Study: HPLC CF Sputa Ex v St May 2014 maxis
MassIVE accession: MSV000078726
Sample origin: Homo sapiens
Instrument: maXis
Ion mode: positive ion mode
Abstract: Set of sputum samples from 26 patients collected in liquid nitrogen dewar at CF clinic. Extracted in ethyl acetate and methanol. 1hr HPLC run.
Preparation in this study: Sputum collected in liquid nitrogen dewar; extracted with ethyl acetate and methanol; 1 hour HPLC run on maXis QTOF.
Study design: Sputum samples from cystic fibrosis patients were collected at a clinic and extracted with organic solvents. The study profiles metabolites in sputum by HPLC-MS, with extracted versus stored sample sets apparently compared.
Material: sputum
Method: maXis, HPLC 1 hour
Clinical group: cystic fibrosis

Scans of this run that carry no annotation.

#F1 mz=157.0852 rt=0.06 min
> 20 %: 138.9532 135.9437 134.9440 131.9716 122.9464 120.9001 117.9709 117.9428 116.9729 116.9334 112.9227 100.0150 97.0916 88.9581

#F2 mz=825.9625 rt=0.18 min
> 20 %: 825.9617 816.3387 785.9428 664.8450 663.6055 658.8446 597.7379 577.9819 553.2042 472.8818 412.8323 366.1284 262.1440 215.1983

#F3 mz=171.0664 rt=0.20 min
> 20 %: 156.9635 156.0653 146.9695 146.9527 138.9512 136.9497 134.9419 129.0687 120.9495 119.0816 116.9362 106.9708 90.0458 49.0789

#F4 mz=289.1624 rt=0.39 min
> 20 %: 244.9609 233.9098 226.9265 211.8573 207.8736 206.8885 199.9323 198.9297 192.0714 185.9671 165.9325 164.9398 128.0317 115.9561

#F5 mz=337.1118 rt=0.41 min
> 20 %: 327.0394 304.8993 278.9268 276.9035 258.8972 256.3180 234.9524 216.9415 203.9163 198.9265 191.0531 183.0663 147.0154 116.9303

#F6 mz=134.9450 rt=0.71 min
> 20 %: 134.9435 126.9671 124.0069 117.9320 116.9859 116.9666 116.9310 115.9663 98.0028 97.9556 95.9897 86.9813 78.0717 73.0562

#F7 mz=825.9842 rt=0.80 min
> 20 %: 774.0100 727.7883 713.0742 693.9668 660.6688 602.8345 561.1040 532.8139 449.3534 312.8596 255.2207 226.9554 139.0659 103.0586

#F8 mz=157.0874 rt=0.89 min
> 20 %: 154.9104 139.9440 138.9603 136.9702 135.9413 120.9457 116.9787 116.9329 108.9913 106.9643 97.9576 89.9585 88.9531 60.0828

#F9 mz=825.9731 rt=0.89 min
> 20 %: 783.8976 704.7660 696.7127 680.7191 668.6798 640.7544 622.8272 622.7578 615.7611 581.9752 523.2360 517.5840 488.5493 215.8461

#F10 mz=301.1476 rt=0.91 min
> 20 %: 254.0715 248.9284 245.8916 242.9012 241.9693 237.8816 221.0862 194.9075 194.8780 172.9355 158.9280 146.9661 143.0852 135.9158

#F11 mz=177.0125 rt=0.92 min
> 20 %: 174.9929 174.9724 156.9647 139.9576 138.9575 134.9394 133.0749 132.0043 131.0208 130.9991 120.9504 116.9761 116.9328 104.0114

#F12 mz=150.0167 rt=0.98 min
> 20 %: 128.9625 126.9696 123.9651 120.9559 116.9315 112.9583 111.0082 110.0069 109.0746 107.0551 106.9666 98.9600 96.9448 93.0169

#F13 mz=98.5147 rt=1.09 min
> 20 %: 45.9512

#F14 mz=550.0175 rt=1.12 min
> 20 %: 527.9643 526.9930 519.0219 472.1043 415.9901 406.8590 404.1003 375.9876 313.3099 131.0164 131.0011 116.9603 115.9596 109.9214

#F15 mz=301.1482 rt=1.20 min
> 20 %: 245.8996 238.8985 237.8763 227.8806 222.8578 218.8849 213.8746 203.8561 197.8315 174.8969 151.9475 151.0370 129.9486 94.9909

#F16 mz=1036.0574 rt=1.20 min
> 20 %: 944.9957 944.0150 858.6116 815.1512 765.1661 760.8052 749.1407 639.7432 548.2948 282.2601 251.1577 239.2798 115.0410 99.9791

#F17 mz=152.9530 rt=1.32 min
> 20 %: 145.0114 139.0659 137.9473 137.0659 137.0357 134.9412 133.9781 124.9700 116.9769 116.9328 110.0694 97.9578 91.0559 88.9523

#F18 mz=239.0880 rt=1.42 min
> 20 %: 236.9340 235.1723 218.9865 207.9507 195.9122 194.9519 177.9105 168.9272 165.9020 158.9758 156.9691 154.1221 147.0007 130.9978

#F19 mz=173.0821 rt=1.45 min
> 20 %: 160.9072 156.9645 154.9626 140.9481 138.9514 134.9428 132.0723 121.9520 118.9204 116.9300 116.0631 110.0736 97.9714 65.0586

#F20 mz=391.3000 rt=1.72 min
> 20 %: 389.2385 354.8836 339.3941 316.9524 313.8804 309.1634 294.3673 288.8903 271.8686 265.8630 262.8757 241.9019 207.8847 149.0217

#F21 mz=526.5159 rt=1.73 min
> 20 %: 488.3000 466.4575 453.4640 445.3162 442.4869 434.8672 430.9658 429.8561 422.9418 417.3093 403.9247 381.9877 229.9368 132.9995

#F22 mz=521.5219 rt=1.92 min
> 20 %: 498.4927 480.9978 451.4889 442.4827 433.4868 424.4952 424.4654 423.4443 416.7971 395.4723 378.8651 369.3467 339.9873 323.2097

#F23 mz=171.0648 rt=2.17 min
> 20 %: 158.9209 156.9645 156.9293 148.9417 138.9526 132.9146 124.9795 124.0094 116.9336 111.0061 110.9453 97.9597 96.9448 90.9194

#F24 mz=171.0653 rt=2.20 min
> 20 %: 156.9613 134.9411 132.0026 130.0094 125.9893 125.9566 123.9783 118.9536 116.1081 115.9710 111.0207 110.9956 102.9435 102.0136

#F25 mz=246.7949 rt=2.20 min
> 20 %: 244.0901 236.1074 234.9447 196.9268 192.2228 171.1498 159.0749 159.0324 151.0887 145.0401 131.0050 129.1401 129.1034 110.0696

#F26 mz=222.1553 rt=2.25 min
> 20 %: 208.9268 186.9308 178.9118 168.9711 166.9596 164.9426 151.0838 147.1165 143.9967 137.1009 134.9996 134.9412 133.9758 101.1058

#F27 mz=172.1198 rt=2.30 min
> 20 %: 156.9632 155.0837 138.9516 132.0033 130.0887 129.1012 123.9606 122.9924 112.0069 110.0699 110.0055 89.9907 88.9608 51.9231

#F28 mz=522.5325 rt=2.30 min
> 20 %: 498.4904 489.4839 442.4898 432.6720 432.5024 424.4764 421.3155 416.9029 412.2430 399.8863 395.4849 384.2448 368.9802 343.3837

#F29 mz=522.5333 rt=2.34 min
> 20 %: 507.5193 498.9906 498.4875 481.0112 480.4813 476.7860 456.3687 439.2648 424.9680 424.4781 408.4125 398.4243 374.9010 366.9891

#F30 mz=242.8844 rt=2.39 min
> 20 %: 228.1221 205.1445 204.9367 176.0905 171.1487 171.0790 161.9704 156.0754 129.1382 129.1030 112.1108 110.0714 102.0541 100.0759

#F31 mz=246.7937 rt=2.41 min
> 20 %: 216.1247 207.1087 198.1133 182.9773 171.1498 156.0751 147.1147 131.0884 129.1385 129.1045 112.1115 110.0724 102.0537 100.0757

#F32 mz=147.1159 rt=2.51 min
> 20 %: 132.0584 131.0868 128.9172 126.0904 123.0919 120.0903 113.0727 112.0748 110.0916 110.0686 101.9331 100.9505 95.0597 93.0398

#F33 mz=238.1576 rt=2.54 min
> 20 %: 211.1214 192.0787 182.9621 156.0728 153.1025 147.1136 130.0842 129.1032 112.0866 110.0709
≤ 20 %: 200.9727 194.0947 154.9669 148.1132

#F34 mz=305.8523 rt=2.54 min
> 20 %: 291.1577 274.1399 273.1449 256.1255 234.1399 225.1237 156.0745 147.1132 130.0842 129.1023 128.0711 110.0692
≤ 20 %: 212.1299 159.0769

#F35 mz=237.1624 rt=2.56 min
> 20 %: 200.9729 198.9388 183.9953 177.9502 175.1407 169.9494 166.0526 148.0837 147.1127 130.0863 129.1206 129.1013 112.0830 110.0709

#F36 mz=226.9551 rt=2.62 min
> 20 %: 225.1329 224.0546 205.1292 185.0603 169.0806 156.0744 150.0532 147.1141 145.9345 130.0839 129.1013 124.0877 111.0892 110.0694

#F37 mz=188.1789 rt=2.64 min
> 20 %: 100.0752
≤ 20 %: 175.0760 164.0271 163.0608 156.0213 139.0810 129.0663 125.9878 115.0904 110.0676 110.0152 106.0677 101.0738 71.0277

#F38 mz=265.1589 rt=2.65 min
> 20 %: 219.0867 200.1515 200.0415 182.9630 147.1167 129.1028
≤ 20 %: 262.1144 222.1404 217.1631 205.0676 200.9706 130.0860 122.0808 110.0705

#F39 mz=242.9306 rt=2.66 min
> 20 %: 222.0868 148.0173 147.1187 146.0186 130.1093 130.0621 129.1403 129.1038 124.9396 112.1129 110.0699 100.0739 95.0635 58.0746

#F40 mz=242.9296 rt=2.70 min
> 20 %: 130.0869 129.1400 125.1031 112.1123 110.0731 106.9492 100.0774
≤ 20 %: 185.1052 177.0613 167.1123 139.0904 99.0211 98.0941 96.0227

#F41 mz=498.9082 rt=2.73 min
> 20 %: 226.9520 207.0508 200.0400 191.0775 158.9647
≤ 20 %: 359.1652 292.1264 242.9252 223.0231 219.0838 216.0153 192.0839 177.0606 106.9490

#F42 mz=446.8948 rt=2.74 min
> 20 %: 207.0509 200.0400 191.0765 177.0619 106.9511
≤ 20 %: 242.9276 226.9489 220.0762 216.0186 208.0539 178.0576 174.9387 158.9635 129.1015

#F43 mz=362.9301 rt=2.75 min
> 20 %: 191.0768 158.9643 129.1013
≤ 20 %: 219.0832 216.0079 207.0521 200.0381 192.0802 177.0585 171.0501 152.0749 130.0882 110.0672 90.9768

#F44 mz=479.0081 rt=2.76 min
> 20 %: 207.0510 191.0772 177.0611 106.9490
≤ 20 %: 345.1516 242.9225 219.0869 216.0136 209.0480 208.0511 200.0400 193.0373 158.9659 122.9244

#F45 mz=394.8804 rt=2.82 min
> 20 %: 191.0780 122.9253
≤ 20 %: 327.0508 259.0618 258.9004 242.9255 219.0829 207.0491 200.0434 193.0379 192.0809 190.9138 177.0624 124.9238

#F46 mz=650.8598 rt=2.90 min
> 20 %: 242.9261 226.9532 216.0150 207.0516 174.9374 122.9236
≤ 20 %: 327.0566 258.8987 206.8858 191.0769 165.9906 158.9649 135.9766 106.9502

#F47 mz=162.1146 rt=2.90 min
> 20 %: 129.0980 123.0921 104.0399 103.0384 102.0924 74.0403 63.0961
≤ 20 %: 110.0674

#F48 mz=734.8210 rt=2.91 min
> 20 %: 732.3610 462.8615 394.8709 391.9513 378.9034 271.9547 258.8988 255.9771 223.0267 207.0526 181.9659 165.9873 135.9780 122.9245

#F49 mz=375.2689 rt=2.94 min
> 20 %: 158.1180 116.1058
≤ 20 %: 372.1935 296.2177 220.0685 177.0229 159.1213 150.0139 129.1027 127.0733 116.0710 115.0764 110.0722 98.0966

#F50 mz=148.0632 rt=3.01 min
> 20 %: 135.0287 121.0905 117.0643 116.0630 115.0541 110.0337 109.0745 104.0561 102.0537 100.9598 95.0128 79.0252
≤ 20 %: 143.0711 119.0359

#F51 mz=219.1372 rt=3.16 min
> 20 %: 158.0571 144.0779 138.0549 132.0443 130.0863 130.0654 121.0841 120.0786 118.0877 116.0706 110.0725 103.0517 100.0200 98.0590

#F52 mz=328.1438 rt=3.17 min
> 20 %: 310.1298 292.1190 264.1227 215.1397 166.0874 129.1043
≤ 20 %: 311.1343 217.1182 189.1237 178.0870 156.0798 136.0758 132.1018 120.0800

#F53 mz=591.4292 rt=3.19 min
> 20 %: 591.4210 215.1396 158.1185 129.1025 116.1071
≤ 20 %: 573.4089 398.2922 244.1658 229.1237 203.1041 201.1246 186.1504 136.0765 110.0705

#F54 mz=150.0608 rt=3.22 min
> 20 %: 136.0125 135.0296 134.0986 119.0796 119.0449 117.0619 110.0370 109.0893 109.0478 108.0537 107.0388 102.0620 91.0542 90.0532

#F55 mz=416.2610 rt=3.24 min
> 20 %: 414.2751 383.2782 376.2152 300.1550 231.1699 229.1545 229.1188 215.1401 201.1236 189.1240 187.1096 166.0855 137.0466 132.1023

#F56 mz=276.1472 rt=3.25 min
> 20 %: 262.1287 244.1187 230.1401 216.1228 166.0569 161.0694 158.9767 143.0581 136.0748 132.1027 129.1032 120.0807 118.0880 113.0710

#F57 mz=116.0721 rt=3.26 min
> 20 %: 103.0547 102.0497 91.0544
≤ 20 %: 105.0361 104.0539 103.0807 89.0388 77.9208

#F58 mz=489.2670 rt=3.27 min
> 20 %: 243.1361 229.1568 229.1183 226.1135 215.1380 201.1244 197.1269 173.0973 166.0874 136.0762 132.1022 129.1018 120.0800 102.0538

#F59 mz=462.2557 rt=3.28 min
> 20 %: 462.2591 332.6977 263.1397 243.1434 229.1593 229.1194 215.1397 201.1260 187.1081 136.0773 132.1025 129.1040 120.0815 118.0879

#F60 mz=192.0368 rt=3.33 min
> 20 %: 143.0972 143.0713 142.0644 128.9984 126.9828 116.9794 115.0528 114.9943 108.0489 105.0026 102.0958 100.0203 98.9803 90.0453
